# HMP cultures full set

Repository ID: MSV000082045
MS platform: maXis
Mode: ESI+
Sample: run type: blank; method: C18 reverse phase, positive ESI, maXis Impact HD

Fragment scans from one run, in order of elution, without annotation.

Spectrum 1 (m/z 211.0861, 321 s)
         No.    ProductMz        I (%)
======================================
           1     211.0860          100
           2     200.0333            5
           3     183.1004           11
           4     154.0290            7
           5     131.0134            3
           6     114.0581            8
           7      98.0320            4
           8      96.0545            4
           9      86.0729           17
          10      77.0256            4

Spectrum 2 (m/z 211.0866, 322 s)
         No.    ProductMz        I (%)
======================================
           1     211.0867          100
           2     188.0123            5
           3     183.0964           11
           4     142.9612            5
           5     142.0303            4
           6     135.0847            5
           7     126.0436            4
           8      98.0337           12
           9      98.0185            4
          10      86.0738           21

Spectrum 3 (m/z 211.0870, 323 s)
         No.    ProductMz        I (%)
======================================
           1     211.0852          100
           2     183.1004            4
           3     155.0628            3
           4     155.0392            3
           5     154.0427            3
           6     115.9333            3
           7     114.0572            4
           8      98.0337            5
           9      98.0124            3
          10      86.0726           13

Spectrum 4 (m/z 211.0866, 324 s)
         No.    ProductMz        I (%)
======================================
           1     211.0858          100
           2     183.1040            4
           3     155.1094            4
           4     154.0293            6
           5     138.0882            9
           6     120.0510            4
           7     114.0596            5
           8      98.0323           18
           9      87.0782            6
          10      86.0724           20

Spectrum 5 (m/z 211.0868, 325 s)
         No.    ProductMz        I (%)
======================================
           1     211.0873          100
           2     194.0670            6
           3     183.1017           10
           4     171.0670            5
           5     165.0311            5
           6     154.0128            5
           7     138.0905            6
           8     114.0587            9
           9      98.0330           21
          10      86.0736           16

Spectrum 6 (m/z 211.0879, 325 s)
         No.    ProductMz        I (%)
======================================
           1     211.0878          100
           2     184.1021            6
           3     183.0949            5
           4     154.0285            3
           5     153.0228            4
           6     138.0925            7
           7     126.0963            3
           8     114.0621            4
           9      98.0342           14
          10      86.0727           19

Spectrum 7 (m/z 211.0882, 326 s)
         No.    ProductMz        I (%)
======================================
           1     211.0873          100
           2     183.1007            5
           3     154.0334           11
           4     143.0537            4
           5     138.0913            3
           6     114.0522            7
           7     109.0524            4
           8      98.0341            6
           9      86.0722           15
          10      86.0546            3

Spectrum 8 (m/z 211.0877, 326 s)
         No.    ProductMz        I (%)
======================================
           1     211.0883          100
           2     194.0627            3
           3     183.1018            9
           4     139.0986            2
           5     138.0873            4
           6     127.0527            2
           7     114.0624            3
           8     112.9583            2
           9      98.0319            6
          10      86.0728           17

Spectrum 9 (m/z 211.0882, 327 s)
         No.    ProductMz        I (%)
======================================
           1     211.0883          100
           2     183.1055            3
           3     167.9936            2
           4     156.1071            2
           5     154.0311            4
           6     143.9606            2
           7     138.0884            3
           8     127.0516            2
           9      98.0321            7
          10      86.0736           16

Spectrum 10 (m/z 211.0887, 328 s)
         No.    ProductMz        I (%)
======================================
           1     211.0896          100
           2     183.1024           17
           3     156.1122            4
           4     155.0424            4
           5     138.0932            6
           6     137.0630            4
           7     102.9413            4
           8      98.0327           12
           9      86.0732           19
          10      81.0474            3

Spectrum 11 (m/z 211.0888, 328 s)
         No.    ProductMz        I (%)
======================================
           1     211.0885          100
           2     185.1183            4
           3     184.0660            3
           4     183.0968            5
           5     154.0296            4
           6     138.0910            5
           7     114.0637            5
           8      98.0341           13
           9      87.0765            3
          10      86.0738           27

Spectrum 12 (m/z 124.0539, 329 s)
         No.    ProductMz        I (%)
======================================
           1     124.0530          100
           2     117.9806            6
           3     116.9425            6
           4     115.9279            7
           5      99.9343            3

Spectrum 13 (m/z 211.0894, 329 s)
         No.    ProductMz        I (%)
======================================
           1     211.0897          100
           2     184.0377            3
           3     183.1021            5
           4     175.9900            4
           5     164.0577            3
           6     162.9341            4
           7     138.0905            3
           8     114.0569            7
           9      98.0338           13
          10      86.0730           22

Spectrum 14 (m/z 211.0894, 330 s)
         No.    ProductMz        I (%)
======================================
           1     211.0884          100
           2     181.0713            3
           3     167.1124            3
           4     155.1078            3
           5     155.0355            4
           6     154.0364            6
           7     138.0913            4
           8     120.0505            3
           9      98.0331            5
          10      86.0733           22

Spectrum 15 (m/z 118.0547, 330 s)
         No.    ProductMz        I (%)
======================================
           1     118.0561          100
           2      94.9019            7
           3      93.9825            9

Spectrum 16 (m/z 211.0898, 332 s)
         No.    ProductMz        I (%)
======================================
           1     211.0904          100
           2     209.0854            5
           3     183.1048            4
           4     183.0855            4
           5     152.0308            4
           6     114.0617            7
           7      98.0341           13
           8      97.0553            4
           9      97.0370            4
          10      86.0726           20

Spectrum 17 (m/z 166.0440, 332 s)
         No.    ProductMz        I (%)
======================================
           1     166.0432           41
           2     148.0422           14
           3     125.9477           12
           4     123.0352           10
           5     121.9568           12
           6     121.0447           11
           7     120.0511          100
           8     109.9891           12
           9      93.0446           11
          10      84.9375           44

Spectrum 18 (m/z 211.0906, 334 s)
         No.    ProductMz        I (%)
======================================
           1     211.0898          100
           2     195.0635            3
           3     189.0322            5
           4     183.0992            3
           5     154.0324            4
           6     139.0939            4
           7     138.0911            9
           8     127.0572            4
           9      98.0329            6
          10      86.0741           23

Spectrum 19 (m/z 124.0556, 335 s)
         No.    ProductMz        I (%)
======================================
           1     124.0555          100
           2     107.0284            5
           3     106.0502           14

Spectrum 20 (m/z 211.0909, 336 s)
         No.    ProductMz        I (%)
======================================
           1     211.0930          100
           2     178.0244            3
           3     172.0661            4
           4     171.0381            3
           5     138.0886            5
           6     137.0697            3
           7     114.0611            5
           8      98.0372            7
           9      87.0804            4
          10      86.0737           15

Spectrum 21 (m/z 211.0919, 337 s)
         No.    ProductMz        I (%)
======================================
           1     211.0915          100
           2     183.1064            8
           3     154.0347            5
           4     138.0899            5
           5     114.0645            4
           6     111.0882            4
           7     102.8964            4
           8      98.0353           11
           9      87.0759            4
          10      86.0745           14

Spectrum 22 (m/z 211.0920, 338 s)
         No.    ProductMz        I (%)
======================================
           1     211.0913          100
           2     185.1090            3
           3     184.1071            5
           4     183.1026           10
           5     170.0442            3
           6     155.0419            7
           7     138.0937            6
           8     120.0443            3
           9      86.0757           21
          10      84.0348            5

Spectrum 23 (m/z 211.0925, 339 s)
         No.    ProductMz        I (%)
======================================
           1     211.0928          100
           2     194.0721            5
           3     183.1058            5
           4     155.0441            3
           5     154.0423            4
           6     138.0942            4
           7     114.0643            3
           8      99.0583            3
           9      98.0347           11
          10      86.0739           17

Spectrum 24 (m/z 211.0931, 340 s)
         No.    ProductMz        I (%)
======================================
           1     211.0917          100
           2     200.0525            6
           3     183.1004           15
           4     154.0344            7
           5     150.0255            6
           6     138.0910            7
           7     126.0121            6
           8     109.0490            6
           9      98.0361           13
          10      86.0735           20

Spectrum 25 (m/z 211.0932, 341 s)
         No.    ProductMz        I (%)
======================================
           1     211.0928          100
           2     201.9300            6
           3     194.0768            6
           4     183.1052           10
           5     154.0339            6
           6     153.0284           13
           7     138.0930            7
           8     114.0692            8
           9      98.0338            5
          10      86.0762           44

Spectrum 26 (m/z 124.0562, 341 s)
         No.    ProductMz        I (%)
======================================
           1     124.0568          100
           2      84.9388            5
           3      84.0240            8
           4      83.0384           16

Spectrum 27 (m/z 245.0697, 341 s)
         No.    ProductMz        I (%)
======================================
           1     245.0699          100
           2     230.8291           12
           3     212.0930           19
           4     194.9839           12
           5     194.1056           13
           6     172.0671           14
           7     154.0368           35
           8     120.0552           11
           9     120.0317           12
          10      76.9038           14

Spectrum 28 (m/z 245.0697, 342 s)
         No.    ProductMz        I (%)
======================================
           1     245.0703          100
           2     241.0644           13
           3     225.9962           15
           4     212.0893           16
           5     202.9320           14
           6     186.7778           13
           7     181.0536           17
           8     154.0457           14
           9     124.0570           23
          10     120.0521           46

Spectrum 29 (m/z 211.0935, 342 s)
         No.    ProductMz        I (%)
======================================
           1     211.0927          100
           2     183.1043           23
           3     155.1167            7
           4     154.0396            7
           5     141.0352            4
           6     138.0954            6
           7     114.0643            5
           8     109.0692            5
           9      98.0333           10
          10      86.0750           14

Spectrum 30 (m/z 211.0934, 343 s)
         No.    ProductMz        I (%)
======================================
           1     211.0931          100
           2     193.0403            3
           3     183.1062            6
           4     156.1229            4
           5     154.0394            6
           6     138.0959           11
           7     136.0435            3
           8     114.0632            6
           9      98.0357            3
          10      86.0780           10

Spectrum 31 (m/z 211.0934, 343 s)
         No.    ProductMz        I (%)
======================================
           1     211.0935          100
           2     190.9954            3
           3     167.1130            5
           4     154.0381           23
           5     153.0317            4
           6     151.9416            3
           7     130.0739            3
           8      98.0367           13
           9      87.0799            3
          10      86.0732           20

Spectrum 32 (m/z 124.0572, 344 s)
         No.    ProductMz        I (%)
======================================
           1     124.0564          100
           2     117.8985            7
           3     100.9240           11
           4      83.0341            6

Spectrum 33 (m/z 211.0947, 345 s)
         No.    ProductMz        I (%)
======================================
           1     211.0943          100
           2     208.0695            3
           3     194.0709            3
           4     155.1142            4
           5     115.0598            2
           6     114.0689            5
           7     104.9518            3
           8      86.0740           19
           9      85.9397            3
          10      84.0107            2

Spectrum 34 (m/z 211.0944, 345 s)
         No.    ProductMz        I (%)
======================================
           1     211.0948          100
           2     195.9538            2
           3     183.1046            5
           4     174.9501            2
           5     154.0377            6
           6     145.9611            2
           7     138.0875            2
           8     114.0638            4
           9      98.0379            5
          10      86.0744           14

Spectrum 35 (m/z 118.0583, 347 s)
         No.    ProductMz        I (%)
======================================
           1     118.0593          100
           2     102.0316           10
           3      94.9219            5

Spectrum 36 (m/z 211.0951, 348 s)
         No.    ProductMz        I (%)
======================================
           1     211.0968          100
           2     185.9704            3
           3     183.1196            4
           4     183.0996            6
           5     154.0366            4
           6     127.0558            4
           7      99.0379            4
           8      98.0367           13
           9      86.0761           13
          10      74.9137            4

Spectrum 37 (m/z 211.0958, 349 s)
         No.    ProductMz        I (%)
======================================
           1     211.0957          100
           2     183.1086            7
           3     167.0041            5
           4     155.1174            5
           5     154.0394            5
           6     138.1000            5
           7     115.0704            5
           8      98.0496            6
           9      98.0383            7
          10      86.0763           25

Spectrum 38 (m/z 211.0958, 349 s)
         No.    ProductMz        I (%)
======================================
           1     211.0953          100
           2     196.0265            3
           3     187.0254            3
           4     183.1078            7
           5     180.0851            3
           6     154.0391           11
           7     138.0972            5
           8     114.0658            3
           9      98.0375            7
          10      86.0765           18

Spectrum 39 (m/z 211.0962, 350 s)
         No.    ProductMz        I (%)
======================================
           1     211.0972          100
           2     184.0806            4
           3     183.1106            8
           4     177.9573            4
           5     170.1556            4
           6     155.1207            5
           7     138.0945            4
           8     114.0653            3
           9      98.0389            6
          10      86.0767           13

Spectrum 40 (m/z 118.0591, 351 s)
         No.    ProductMz        I (%)
======================================
           1     118.0600          100
           2     104.9176            4
           3      96.9760           10
           4      94.9213            6

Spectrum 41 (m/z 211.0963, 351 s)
         No.    ProductMz        I (%)
======================================
           1     211.0974          100
           2     207.9161            6
           3     183.1109           10
           4     166.9901            4
           5     154.0425           11
           6     149.0709            5
           7     138.0974           12
           8     135.9782            4
           9      98.0372           28
          10      86.0776           15

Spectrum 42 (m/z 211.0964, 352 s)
         No.    ProductMz        I (%)
======================================
           1     211.0965          100
           2     193.0540            2
           3     183.1037            4
           4     166.0896            4
           5     154.0361            2
           6     114.0660            3
           7     100.0515            2
           8      98.0363           10
           9      86.0772           16
          10      84.0603            2

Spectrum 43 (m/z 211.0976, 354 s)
         No.    ProductMz        I (%)
======================================
           1     211.0978          100
           2     186.0486            4
           3     183.1110           10
           4     176.0860            3
           5     154.0391           11
           6     140.1149            4
           7     108.0578            3
           8      99.0436            3
           9      98.0380           15
          10      86.0780            5

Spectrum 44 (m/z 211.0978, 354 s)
         No.    ProductMz        I (%)
======================================
           1     211.0980          100
           2     194.0775            5
           3     193.0435            4
           4     183.1066           16
           5     138.0935            5
           6     127.1031            4
           7     114.0686            6
           8      98.0381            7
           9      86.0777           16
          10      76.0236            3

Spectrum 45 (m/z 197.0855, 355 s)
         No.    ProductMz        I (%)
======================================
           1     197.0840          100
           2     190.9596            4
           3     179.1611            4
           4     169.0935           17
           5     168.0181            5
           6     164.0955            7
           7     154.9317            4
           8     141.1033            4
           9     118.0356            4
          10      98.0375           10

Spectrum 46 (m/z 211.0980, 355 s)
         No.    ProductMz        I (%)
======================================
           1     211.0978          100
           2     183.1073            9
           3     170.0400            4
           4     167.0783            3
           5     155.1199            3
           6     154.0407            6
           7     125.0815            3
           8     114.0668            6
           9      98.0381           13
          10      86.0772           14

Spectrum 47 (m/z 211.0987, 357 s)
         No.    ProductMz        I (%)
======================================
           1     211.0984          100
           2     184.1110            9
           3     183.1082           11
           4     166.0747            6
           5     157.0553            6
           6     138.1007            8
           7      98.0397           16
           8      87.0832            6
           9      86.0768           19
          10      85.0861            8

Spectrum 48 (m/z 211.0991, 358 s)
         No.    ProductMz        I (%)
======================================
           1     211.0991          100
           2     183.1097            6
           3     155.1250            5
           4     154.0435            5
           5     153.0319            3
           6     127.0648            3
           7     126.0556            3
           8     114.0677            9
           9      98.0387            9
          10      86.0772           22

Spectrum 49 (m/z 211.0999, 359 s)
         No.    ProductMz        I (%)
======================================
           1     211.1000          100
           2     154.0423            3
           3     153.1234            2
           4     153.0378            2
           5     127.0578            2
           6     125.9624            4
           7     125.0463            2
           8      98.0341            4
           9      88.9361            2
          10      86.0781           23

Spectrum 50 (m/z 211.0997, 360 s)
         No.    ProductMz        I (%)
======================================
           1     211.0996          100
           2     183.1058            5
           3     166.0746            3
           4     155.1193            3
           5     154.0440            6
           6     114.0683            3
           7      98.9567            3
           8      98.0403           13
           9      86.0776           16
          10      74.9143            3

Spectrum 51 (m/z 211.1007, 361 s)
         No.    ProductMz        I (%)
======================================
           1     211.1012          100
           2     184.1154            3
           3     167.0142            2
           4     155.1186            3
           5     155.0406            4
           6     154.0450            7
           7     114.0704            6
           8      98.0414            4
           9      97.0816            2
          10      86.0797           20

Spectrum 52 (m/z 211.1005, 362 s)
         No.    ProductMz        I (%)
======================================
           1     211.1008          100
           2     183.1130            3
           3     180.0429            2
           4     155.1222            3
           5     154.0432            7
           6     138.0990            3
           7     114.0694            3
           8     100.9725            3
           9      98.0389            3
          10      86.0794           15

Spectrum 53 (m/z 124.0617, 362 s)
         No.    ProductMz        I (%)
======================================
           1     124.0620          100
           2     115.9452            8
           3     115.9288            6
           4      81.0544            8

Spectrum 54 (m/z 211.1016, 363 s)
         No.    ProductMz        I (%)
======================================
           1     211.1019          100
           2     183.1130           12
           3     167.0553            2
           4     154.0446            3
           5     153.0330            2
           6     138.0932            3
           7     126.0426            2
           8     125.0441            2
           9      86.0796           16
          10      84.0259            2

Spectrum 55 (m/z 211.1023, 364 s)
         No.    ProductMz        I (%)
======================================
           1     211.1022          100
           2     183.1111            8
           3     155.1246            4
           4     154.0428            6
           5     138.0996           10
           6     137.0676            5
           7     106.0444            4
           8      99.0396            3
           9      86.0802           14
          10      83.0585            3

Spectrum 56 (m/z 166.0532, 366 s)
         No.    ProductMz        I (%)
======================================
           1     150.0324           23
           2     149.0488           19
           3     149.0286           14
           4     148.0382           12
           5     146.9230           17
           6     143.0299           13
           7     124.0527           14
           8     122.0823           11
           9     121.0610           19
          10     120.0560          100

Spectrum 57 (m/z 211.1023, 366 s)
         No.    ProductMz        I (%)
======================================
           1     211.1021          100
           2     194.1219            4
           3     185.1217            5
           4     183.1140            7
           5     168.0955            3
           6     153.0370            2
           7     150.0591            4
           8     114.0735            7
           9      98.0406            5
          10      86.0794           19

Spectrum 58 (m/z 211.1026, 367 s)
         No.    ProductMz        I (%)
======================================
           1     211.1035          100
           2     186.9511            5
           3     183.1189            7
           4     168.0052            4
           5     155.1261            6
           6     154.0444           11
           7     138.1041           11
           8     127.0597            5
           9      98.0383           14
          10      86.0774           14

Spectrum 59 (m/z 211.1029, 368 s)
         No.    ProductMz        I (%)
======================================
           1     211.1026          100
           2     193.1533            4
           3     191.9984            3
           4     183.1142            4
           5     155.0480            3
           6     138.0991            6
           7     134.0286            5
           8      98.0403            3
           9      87.0842           13
          10      86.0798           13

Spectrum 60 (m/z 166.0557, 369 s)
         No.    ProductMz        I (%)
======================================
           1     161.0331           11
           2     139.9225           14
           3     139.0965           12
           4     137.0722           13
           5     131.0215            9
           6     126.0421           15
           7     121.0599           20
           8     120.0562          100
           9     107.0250           16
          10      84.9470           17

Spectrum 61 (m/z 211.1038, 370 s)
         No.    ProductMz        I (%)
======================================
           1     211.1060          100
           2     181.8596            4
           3     168.1225            4
           4     138.0965            8
           5     130.9074            4
           6     128.0677            5
           7      98.0425           10
           8      95.0640            5
           9      87.0467            4
          10      86.0796           26

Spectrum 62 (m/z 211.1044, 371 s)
         No.    ProductMz        I (%)
======================================
           1     211.1035          100
           2     197.0577            2
           3     183.1128            4
           4     165.0952            2
           5     154.0443            3
           6     140.1163            2
           7     114.0680            2
           8      99.0455            2
           9      98.0424            7
          10      86.0800           25

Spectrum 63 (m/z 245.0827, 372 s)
         No.    ProductMz        I (%)
======================================
           1     245.0816          100
           2     228.0558           12
           3     217.0939           11
           4     174.0881           20
           5     168.0106           14
           6     133.0307           13
           7     124.0639           18
           8     120.0568           41
           9     115.9434           11
          10      98.0468           16

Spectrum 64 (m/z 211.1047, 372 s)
         No.    ProductMz        I (%)
======================================
           1     211.1040          100
           2     183.1152           16
           3     171.0051            4
           4     165.1074            3
           5     124.0540            3
           6     114.0714            3
           7     112.8698            3
           8     111.0968            3
           9      98.0396            8
          10      86.0797            5

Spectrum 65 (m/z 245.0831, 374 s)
         No.    ProductMz        I (%)
======================================
           1     245.0861          100
           2     233.8543           16
           3     217.0985           28
           4     212.1097           28
           5     156.0347           17
           6     154.0459           31
           7     146.0348           16
           8     120.0827           15
           9     120.0596           61
          10      95.0673           17

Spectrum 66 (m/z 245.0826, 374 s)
         No.    ProductMz        I (%)
======================================
           1     245.0854          100
           2     204.0973           15
           3     203.1054           21
           4     195.0936           16
           5     171.0858           13
           6     154.0418           13
           7     131.0235           13
           8     120.0552           31
           9     103.0317           17
          10      98.0404           19

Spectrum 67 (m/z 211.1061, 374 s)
         No.    ProductMz        I (%)
======================================
           1     211.1035          100
           2     183.1128            9
           3     177.0359            5
           4     165.0906            5
           5     154.0439            4
           6     152.0105            4
           7     138.1001            9
           8     114.0706            5
           9      98.0404            5
          10      86.0797           12

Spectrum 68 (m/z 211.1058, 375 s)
         No.    ProductMz        I (%)
======================================
           1     211.1046          100
           2     185.1310            3
           3     184.1152            3
           4     183.1138            7
           5     154.0507            5
           6     138.1038            7
           7     115.0290            3
           8     114.0695            7
           9      86.0802           16
          10      84.9433            3

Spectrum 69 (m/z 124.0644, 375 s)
         No.    ProductMz        I (%)
======================================
           1     124.0647          100
           2     115.9390            8
           3     106.0513            5
           4      95.0253            7
           5      83.0453            8

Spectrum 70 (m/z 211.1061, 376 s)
         No.    ProductMz        I (%)
======================================
           1     211.1066          100
           2     194.0854            5
           3     185.1315            5
           4     155.0538            4
           5     154.0476            7
           6     146.0317            7
           7     140.0272            5
           8      98.0389            6
           9      87.0847            8
          10      86.0787           11

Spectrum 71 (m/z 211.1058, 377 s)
         No.    ProductMz        I (%)
======================================
           1     211.1055          100
           2     183.1096            9
           3     180.0739            5
           4     167.1169            5
           5     166.0891            5
           6     138.1026            7
           7     112.0099            4
           8     111.9770            5
           9      98.0406           10
          10      86.0806           23

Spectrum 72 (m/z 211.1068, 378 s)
         No.    ProductMz        I (%)
======================================
           1     211.1065          100
           2     183.1135            5
           3     154.0463            9
           4     153.0343            2
           5     127.0638            3
           6     114.0698            4
           7      99.0407            2
           8      98.0408            5
           9      96.9994            3
          10      86.0803           21

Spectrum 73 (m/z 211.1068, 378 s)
         No.    ProductMz        I (%)
======================================
           1     211.1067          100
           2     190.9670            2
           3     183.1199            8
           4     166.1201            3
           5     155.1233            3
           6     155.0420            4
           7     138.1057            4
           8     125.0094            3
           9      98.0450            4
          10      86.0806           17

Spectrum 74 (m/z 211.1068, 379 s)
         No.    ProductMz        I (%)
======================================
           1     211.1073          100
           2     184.1158            4
           3     183.1151            7
           4     155.1273            4
           5     152.0081            3
           6     138.0995            5
           7     123.0385            3
           8     114.0708            5
           9      86.0814           16
          10      85.0348            4

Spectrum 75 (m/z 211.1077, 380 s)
         No.    ProductMz        I (%)
======================================
           1     211.1068          100
           2     196.8982            4
           3     154.0484           11
           4     151.0553            4
           5     146.9154            4
           6     125.0495            4
           7     114.0795            5
           8      98.0415            9
           9      86.0807           19
          10      80.0351            5

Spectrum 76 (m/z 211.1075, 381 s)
         No.    ProductMz        I (%)
======================================
           1     211.1080          100
           2     183.1210            8
           3     171.0115            5
           4     168.0854            4
           5     155.1237            4
           6     154.0457            3
           7     153.0381            7
           8     114.0726            6
           9      98.0437           14
          10      86.0784           21

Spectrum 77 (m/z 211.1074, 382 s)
         No.    ProductMz        I (%)
======================================
           1     211.1093          100
           2     183.1211            7
           3     154.0452           12
           4     141.0781            7
           5     138.1016            5
           6     114.0719           11
           7     110.9810            4
           8      98.0416           14
           9      87.0847            5
          10      86.0807           25

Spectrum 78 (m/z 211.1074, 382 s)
         No.    ProductMz        I (%)
======================================
           1     211.1086          100
           2     204.8912            7
           3     183.1192           11
           4     156.0591            3
           5     154.0491            7
           6     153.0101            3
           7     114.0718            6
           8      98.0426           10
           9      86.0818           18

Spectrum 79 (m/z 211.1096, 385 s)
         No.    ProductMz        I (%)
======================================
           1     211.1095          100
           2     195.0337            3
           3     171.0409            3
           4     168.0266            4
           5     154.0476           10
           6     139.1073            3
           7     138.1041            8
           8     127.0673            6
           9     114.0722            6
          10      86.0830           12

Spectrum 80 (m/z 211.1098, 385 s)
         No.    ProductMz        I (%)
======================================
           1     211.1097          100
           2     188.9537            3
           3     183.1138            8
           4     154.0476           10
           5     138.1043           10
           6     130.9844            3
           7     130.0098            3
           8     114.0761            5
           9      98.0422           10
          10      86.0818           13

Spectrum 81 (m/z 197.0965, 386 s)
         No.    ProductMz        I (%)
======================================
           1     197.0982          100
           2     169.1055           16
           3     168.0470            5
           4     154.0704            5
           5     154.0437            6
           6     153.0421            5
           7     152.9675            4
           8     127.0379            4
           9     100.0545           10
          10      98.0449           16

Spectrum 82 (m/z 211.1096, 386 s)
         No.    ProductMz        I (%)
======================================
           1     211.1088          100
           2     183.1223            5
           3     168.1304            4
           4     163.9819            4
           5     155.1289            8
           6     154.0504            8
           7     138.1025            6
           8     121.0573            5
           9      98.0431           12
          10      86.0817           15

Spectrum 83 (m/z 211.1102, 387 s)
         No.    ProductMz        I (%)
======================================
           1     211.1100          100
           2     205.0779            4
           3     154.0493            4
           4     114.0775            5
           5     111.0209            5
           6     102.0386            4
           7      98.0435           11
           8      86.0828           15
           9      83.0674            4
          10      82.0514            5

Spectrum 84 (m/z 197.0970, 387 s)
         No.    ProductMz        I (%)
======================================
           1     197.0970          100
           2     177.0805            8
           3     174.9405            6
           4     170.0770            8
           5     169.1005            8
           6     154.0454            9
           7     149.9011            8
           8     124.0900            7
           9     120.0553           12
          10      98.0400            6

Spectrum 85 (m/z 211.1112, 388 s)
         No.    ProductMz        I (%)
======================================
           1     211.1105          100
           2     184.1192            4
           3     183.1208            5
           4     168.1107            3
           5     155.0450            2
           6     154.0523            4
           7     138.0994            4
           8     127.0616            3
           9      98.0426            5
          10      86.0829           18

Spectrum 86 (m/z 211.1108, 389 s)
         No.    ProductMz        I (%)
======================================
           1     211.1104          100
           2     195.1128            4
           3     189.8189            5
           4     183.1137            6
           5     166.9871            4
           6     166.0815            4
           7     140.1195            4
           8     129.0790            4
           9      98.0449           15
          10      86.0822           21

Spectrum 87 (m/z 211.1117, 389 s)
         No.    ProductMz        I (%)
======================================
           1     211.1110          100
           2     194.0911            4
           3     183.1179            3
           4     170.1649            3
           5     155.0594            3
           6     154.0515            7
           7     151.0635            3
           8     114.0708            5
           9      98.0467           13
          10      86.0831           32

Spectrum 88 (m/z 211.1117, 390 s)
         No.    ProductMz        I (%)
======================================
           1     211.1111          100
           2     183.1194            5
           3     181.9146            2
           4     165.0428            2
           5     154.0500            5
           6     152.1006            2
           7     138.1043            5
           8     114.0740            2
           9      98.0449            3
          10      86.0817           17

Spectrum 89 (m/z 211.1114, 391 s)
         No.    ProductMz        I (%)
======================================
           1     211.1119          100
           2     209.1006            6
           3     172.0455            4
           4     167.0948            4
           5     155.0521            3
           6     154.0497            4
           7     138.1078            6
           8     114.0657            3
           9      98.0441           14
          10      86.0828           19

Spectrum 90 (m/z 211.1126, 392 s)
         No.    ProductMz        I (%)
======================================
           1     211.1122          100
           2     184.9475            5
           3     183.1273            9
           4     154.0693            6
           5     154.0458           12
           6     147.0254            5
           7     138.1066            9
           8     114.0730           16
           9     110.0773            7
          10      86.0841           14

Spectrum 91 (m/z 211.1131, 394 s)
         No.    ProductMz        I (%)
======================================
           1     211.1153          100
           2     183.1149            6
           3     166.1043            3
           4     156.0575            3
           5     139.1095            7
           6     138.1085            6
           7     129.9601            3
           8     114.0748            5
           9      98.0454            9
          10      86.0857           11

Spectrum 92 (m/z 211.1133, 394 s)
         No.    ProductMz        I (%)
======================================
           1     211.1126          100
           2     183.1127            3
           3     172.0031            3
           4     168.1121            2
           5     155.1348            4
           6     154.0451            3
           7     114.0716            4
           8      98.0460            8
           9      86.0839           17
          10      81.0587            2

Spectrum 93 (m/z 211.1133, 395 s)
         No.    ProductMz        I (%)
======================================
           1     211.1136          100
           2     183.1241            5
           3     154.0528            3
           4     138.1043            4
           5     111.0774            2
           6      98.0458            6
           7      97.9715            2
           8      86.0833           20
           9      86.0484            2
          10      82.0541            4

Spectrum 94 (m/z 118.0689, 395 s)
         No.    ProductMz        I (%)
======================================
           1     118.0682          100
           2      78.9745            7
           3      76.9179           15

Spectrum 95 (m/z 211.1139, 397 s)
         No.    ProductMz        I (%)
======================================
           1     211.1151          100
           2     183.1487            7
           3     183.1215            4
           4     166.0282            4
           5     140.1259            4
           6     139.1110            5
           7     138.1046            8
           8     114.0753            8
           9      98.0472            8
          10      86.0840           32

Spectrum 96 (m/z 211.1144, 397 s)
         No.    ProductMz        I (%)
======================================
           1     211.1149          100
           2     183.1250           10
           3     169.0616            5
           4     154.0469            6
           5     138.1073           15
           6     127.1068            5
           7     114.0714            7
           8      98.0484           13
           9      93.0576            6
          10      86.0834           30

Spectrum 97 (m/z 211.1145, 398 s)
         No.    ProductMz        I (%)
======================================
           1     211.1147          100
           2     196.0906            2
           3     183.1177            4
           4     155.1303            4
           5     154.0543            8
           6     138.1088            2
           7     127.0665            2
           8      98.0450            5
           9      86.0845           11
          10      86.0666            2

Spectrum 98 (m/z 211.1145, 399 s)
         No.    ProductMz        I (%)
======================================
           1     211.1162          100
           2     183.1241            6
           3     157.0305            2
           4     155.0686            3
           5     154.0516            6
           6     148.9919            3
           7     138.1078            3
           8     114.0750            4
           9      98.0448            7
          10      86.0833           16

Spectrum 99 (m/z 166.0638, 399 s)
         No.    ProductMz        I (%)
======================================
           1     154.0505            5
           2     148.0542            5
           3     134.0700            7
           4     134.0345           10
           5     133.9385           11
           6     125.9691            5
           7     124.0722           12
           8     120.0644          100
           9     103.0322            7
          10      84.9485           24

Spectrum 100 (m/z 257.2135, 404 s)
         No.    ProductMz        I (%)
======================================
           1     257.2147          100
           2     254.9258           10
           3     153.1436           11
           4     117.9809           11
           5     103.0619           28
           6      97.0890           10
           7      96.0660           11
           8      95.0743           12
           9      89.0503           11
          10      85.0905           20
